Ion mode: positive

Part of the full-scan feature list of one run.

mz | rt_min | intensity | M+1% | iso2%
600.421 | 15.50 | 5.4e1 | - | -
524.517 | 15.50 | 4.9e1 | - | -
554.558 | 15.50 | 4.5e1 | - | -
610.616 | 15.50 | 4.4e1 | - | -
649.643 | 15.50 | 3.0e1 | - | -
666.676 | 15.50 | 2.3e1 | - | -
575.526 | 15.50 | 2.0e1 | - | -
580.581 | 15.51 | 5.2e1 | 53 | -
617.415 | 15.51 | 5.0e1 | 43 | -
608.610 | 15.51 | 4.8e1 | - | -
142.992 | 15.51 | 4.5e1 | - | -
614.559 | 15.51 | 3.0e1 | - | -
619.593 | 15.51 | 2.9e1 | - | -
605.579 | 15.51 | 2.6e1 | - | -
103.957 | 15.51 | 2.4e1 | - | -
138.980 | 15.51 | 2.4e1 | - | -
531.263 | 15.51 | 2.3e1 | - | -
544.491 | 15.51 | 2.0e1 | - | -
542.225 | 15.51 | 2.0e1 | - | -
729.419 | 15.52 | 7.4e1 | 45 | -
529.255 | 15.52 | 6.7e1 | - | -
592.578 | 15.52 | 5.6e1 | 54 | -
588.546 | 15.52 | 3.3e1 | - | -
314.273 | 15.52 | 3.2e1 | - | -
595.589 | 15.52 | 3.0e1 | - | -
676.668 | 15.52 | 2.9e1 | - | -
623.635 | 15.52 | 2.5e1 | - | -
523.502 | 15.52 | 2.1e1 | - | -
615.562 | 15.52 | 2.0e1 | - | -
674.654 | 15.53 | 3.1e1 | - | -
621.612 | 15.53 | 2.5e1 | - | -
556.578 | 15.53 | 2.3e1 | - | -
570.598 | 15.53 | 1.9e1 | - | -
540.553 | 15.53 | 4.3e1 | - | -
522.511 | 15.53 | 3.6e1 | - | -
223.990 | 15.53 | 3.1e1 | - | -
644.613 | 15.53 | 3.0e1 | - | -
572.524 | 15.53 | 2.3e1 | - | -
633.622 | 15.53 | 2.2e1 | - | -
537.510 | 15.53 | 2.2e1 | - | -
441.319 | 15.54 | 6.9e1 | - | -
526.530 | 15.54 | 5.0e1 | - | -
610.627 | 15.54 | 4.5e1 | - | -
618.591 | 15.54 | 4.3e1 | - | -
317.284 | 15.54 | 3.0e1 | - | -
600.545 | 15.54 | 2.9e1 | - | -
591.569 | 15.54 | 2.8e1 | - | -
534.508 | 15.54 | 2.6e1 | - | -
539.539 | 15.54 | 2.5e1 | - | -
702.687 | 15.54 | 2.1e1 | - | -
484.482 | 15.54 | 2.1e1 | - | -
582.601 | 15.55 | 3.8e1 | - | -
565.555 | 15.55 | 3.0e1 | - | -
579.573 | 15.55 | 2.8e1 | - | -
584.604 | 15.55 | 2.3e1 | - | -
467.268 | 15.55 | 2.3e1 | - | -
694.712 | 15.55 | 1.9e1 | - | -
618.601 | 15.56 | 4.2e1 | - | -
423.311 | 15.56 | 3.8e1 | - | -
467.282 | 15.56 | 3.3e1 | - | -
572.499 | 15.56 | 2.4e1 | - | -
542.563 | 15.56 | 2.1e1 | - | -
596.610 | 15.57 | 5.5e1 | - | -
562.535 | 15.57 | 5.1e1 | - | -
648.639 | 15.57 | 4.3e1 | - | -
652.662 | 15.57 | 3.7e1 | - | -
647.624 | 15.57 | 2.5e1 | - | -
715.195 | 15.57 | 2.0e1 | - | -
576.550 | 15.58 | 6.3e1 | - | -
186.986 | 15.58 | 4.3e1 | - | -
427.293 | 15.58 | 4.1e1 | - | -
509.279 | 15.58 | 1.9e1 | - | -
607.598 | 15.58 | 2.5e1 | - | -
538.534 | 15.59 | 7.1e1 | - | -
536.515 | 15.59 | 5.5e1 | - | -
560.522 | 15.59 | 4.1e1 | - | -
663.651 | 15.59 | 2.6e1 | - | -
117.959 | 15.59 | 2.3e1 | - | -
529.246 | 15.60 | 6.1e1 | - | -
142.989 | 15.60 | 3.3e1 | - | -
586.547 | 15.60 | 2.2e1 | - | -
186.980 | 15.61 | 4.8e1 | - | -
508.489 | 15.61 | 4.4e1 | - | -
637.632 | 15.61 | 2.3e1 | - | -
620.614 | 15.62 | 6.2e1 | - | -
574.533 | 15.62 | 4.6e1 | - | -
549.520 | 15.62 | 2.8e1 | - | -
675.654 | 15.62 | 2.2e1 | - | -
593.272 | 15.63 | 6.6e1 | - | -
550.530 | 15.63 | 5.7e1 | 46 | -
510.497 | 15.63 | 3.9e1 | 51 | -
678.679 | 15.63 | 3.1e1 | - | -
688.678 | 15.63 | 2.8e1 | - | -
649.412 | 15.64 | 5.5e1 | - | -
650.658 | 15.64 | 4.6e1 | - | -
676.669 | 15.64 | 3.6e1 | - | -
614.559 | 15.64 | 3.5e1 | - | -
650.402 | 15.64 | 3.0e1 | - | -
546.504 | 15.64 | 2.9e1 | - | -
485.296 | 15.64 | 2.3e1 | - | -
